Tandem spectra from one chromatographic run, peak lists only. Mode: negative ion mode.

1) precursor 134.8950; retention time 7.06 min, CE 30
134.895 ... 100
134.868 ... 5
134.922 ... 1
134.939 ... 1

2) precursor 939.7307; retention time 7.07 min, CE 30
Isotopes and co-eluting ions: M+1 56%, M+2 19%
116.929 ... 100
279.235 ... 15
542.212 ... 12
543.211 ... 11
528.190 ... 11
117.929 ... 10
118.927 ... 10
457.375 ... 10
255.233 ... 9
527.193 ... 9

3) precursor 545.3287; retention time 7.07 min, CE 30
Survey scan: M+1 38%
545.329 ... 100
409.203 ... 67
381.209 ... 14
410.206 ... 9
61.989 ... 5
273.077 ... 4
322.864 ... 2
112.034 ... 2

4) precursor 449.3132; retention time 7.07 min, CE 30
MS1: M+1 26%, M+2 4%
225.007 ... 100
227.005 ... 88
226.008 ... 35
271.032 ... 26
391.215 ... 20
380.204 ... 16
162.994 ... 13
117.974 ... 13
65.024 ... 12

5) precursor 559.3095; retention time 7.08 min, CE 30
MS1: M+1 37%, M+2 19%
391.235 ... 100
559.306 ... 59
227.202 ... 44
273.075 ... 19
392.237 ... 7
116.929 ... 7
245.084 ... 6
61.988 ... 5
95.014 ... 5
244.831 ... 5

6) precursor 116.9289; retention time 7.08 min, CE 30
116.929 ... 100
99.926 ... 2

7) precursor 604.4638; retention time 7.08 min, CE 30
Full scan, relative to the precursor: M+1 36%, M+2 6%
604.462 ... 100
350.237 ... 1

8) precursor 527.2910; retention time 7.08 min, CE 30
391.235 ... 100
116.929 ... 17
392.238 ... 12
481.286 ... 6
394.237 ... 6
393.239 ... 5
465.257 ... 4
463.278 ... 4
391.170 ... 3
433.263 ... 2

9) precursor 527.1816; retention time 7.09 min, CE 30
391.235 ... 100
116.929 ... 17
392.238 ... 12
394.236 ... 9
481.286 ... 8
393.236 ... 5
465.255 ... 4
463.275 ... 3
391.169 ... 3
391.189 ... 2

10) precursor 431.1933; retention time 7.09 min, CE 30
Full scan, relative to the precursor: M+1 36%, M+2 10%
431.194 ... 100
178.911 ... 25
413.181 ... 15
162.917 ... 13
177.904 ... 8
100.934 ... 3
51.028 ... 3
160.901 ... 2
413.074 ... 2
51.951 ... 2

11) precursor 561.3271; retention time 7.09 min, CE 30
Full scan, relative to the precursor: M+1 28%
561.325 ... 100
273.078 ... 82
274.084 ... 25
383.121 ... 23
245.082 ... 12
543.314 ... 8
287.239 ... 5
515.316 ... 4
384.122 ... 4
391.236 ... 2

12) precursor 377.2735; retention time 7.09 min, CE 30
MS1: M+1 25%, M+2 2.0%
101.374 ... 100
119.106 ... 99
85.935 ... 92
73.640 ... 91
78.798 ... 82

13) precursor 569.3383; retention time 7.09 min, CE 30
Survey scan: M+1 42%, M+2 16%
391.235 ... 100
392.237 ... 11
523.333 ... 5
505.322 ... 3

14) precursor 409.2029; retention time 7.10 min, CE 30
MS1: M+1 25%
391.235 ... 100
409.198 ... 65
273.077 ... 17
392.237 ... 11
312.137 ... 6
272.095 ... 4
284.144 ... 4
340.133 ... 2
118.938 ... 1
274.083 ... 1

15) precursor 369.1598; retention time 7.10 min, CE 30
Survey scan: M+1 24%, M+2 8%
163.113 ... 100
193.124 ... 70
337.219 ... 32
168.989 ... 13
323.332 ... 8
323.155 ... 7
164.116 ... 4
179.109 ... 3
143.038 ... 3
209.067 ... 3

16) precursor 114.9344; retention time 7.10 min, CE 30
114.934 ... 100
97.932 ... 3

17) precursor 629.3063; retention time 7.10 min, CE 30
583.300 ... 100
461.099 ... 46
584.302 ... 22
462.100 ... 11
96.960 ... 8
70.055 ... 6
425.199 ... 5
575.183 ... 5
453.164 ... 4
409.206 ... 3

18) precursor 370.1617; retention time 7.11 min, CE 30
163.113 ... 100
193.124 ... 76
337.218 ... 25
164.117 ... 11
323.331 ... 10
194.128 ... 9
338.228 ... 7
223.029 ... 7
307.901 ... 5
175.884 ... 5

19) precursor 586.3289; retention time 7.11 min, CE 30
61.989 ... 100
80.965 ... 28
541.251 ... 20

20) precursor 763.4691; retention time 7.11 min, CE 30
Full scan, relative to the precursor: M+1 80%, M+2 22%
116.929 ... 100
202.100 ... 39
627.524 ... 34
255.233 ... 12
585.303 ... 11
628.525 ... 7
269.249 ... 6
584.303 ... 6
630.528 ... 4
149.061 ... 4

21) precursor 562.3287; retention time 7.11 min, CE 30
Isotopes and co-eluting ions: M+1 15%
562.328 ... 100
273.078 ... 96
274.083 ... 53
245.083 ... 18
384.123 ... 10
275.088 ... 10
544.317 ... 9
287.238 ... 6
246.088 ... 6
543.312 ... 5

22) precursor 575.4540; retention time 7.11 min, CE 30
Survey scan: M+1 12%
575.458 ... 100
443.087 ... 5
63.941 ... 3
239.203 ... 2
461.101 ... 1
444.091 ... 1
240.205 ... 1
310.991 ... 1
334.213 ... 1
333.213 ... 1

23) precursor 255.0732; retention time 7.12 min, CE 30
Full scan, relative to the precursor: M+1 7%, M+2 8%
169.952 ... 100
121.696 ... 94
144.555 ... 91
57.678 ... 89
50.743 ... 86
62.794 ... 82

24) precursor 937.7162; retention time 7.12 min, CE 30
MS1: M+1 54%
116.929 ... 100
541.212 ... 42
279.233 ... 30
526.187 ... 21
100.934 ... 15
540.201 ... 14
612.220 ... 13
891.527 ... 11
255.233 ... 10
613.227 ... 8

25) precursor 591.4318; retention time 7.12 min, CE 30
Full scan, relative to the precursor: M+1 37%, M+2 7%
257.213 ... 100
333.211 ... 15
258.216 ... 7
211.207 ... 3

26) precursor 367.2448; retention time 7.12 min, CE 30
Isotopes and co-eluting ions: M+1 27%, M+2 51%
74.069 ... 100
92.527 ... 90
83.164 ... 87
106.788 ... 86
73.273 ... 83
93.570 ... 82
105.197 ... 81

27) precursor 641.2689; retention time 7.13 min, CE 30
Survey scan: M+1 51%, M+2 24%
116.929 ... 100
463.275 ... 31
505.322 ... 28
508.324 ... 4
470.211 ... 4
471.212 ... 4
117.929 ... 4
506.325 ... 4
507.322 ... 3
464.275 ... 3

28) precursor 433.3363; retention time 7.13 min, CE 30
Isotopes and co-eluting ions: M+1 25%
433.337 ... 100
96.960 ... 3

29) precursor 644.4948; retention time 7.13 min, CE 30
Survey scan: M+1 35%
644.495 ... 100
512.170 ... 8
627.524 ... 6
96.960 ... 5
511.168 ... 3
513.169 ... 3
116.929 ... 2
117.929 ... 1
311.297 ... 1
626.261 ... 1

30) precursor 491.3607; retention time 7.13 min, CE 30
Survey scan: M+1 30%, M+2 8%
433.264 ... 100
434.267 ... 11
445.352 ... 2
331.269 ... 2
287.061 ... 2
407.074 ... 2
249.985 ... 1
172.018 ... 1
433.204 ... 1

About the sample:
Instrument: Thermo Orbitrap Exploris 120
Sample: material: sterilized milk culture; group: thermophile; treatment: thermophilic isolate inoculated, 55 C for 48 hours; method: negative ion mode; strain: isolate GR1; chromatography: Reversed phase; ACQUITY UPLC HSS T3 (150 x 2.1mm,1.8um)
Dataset: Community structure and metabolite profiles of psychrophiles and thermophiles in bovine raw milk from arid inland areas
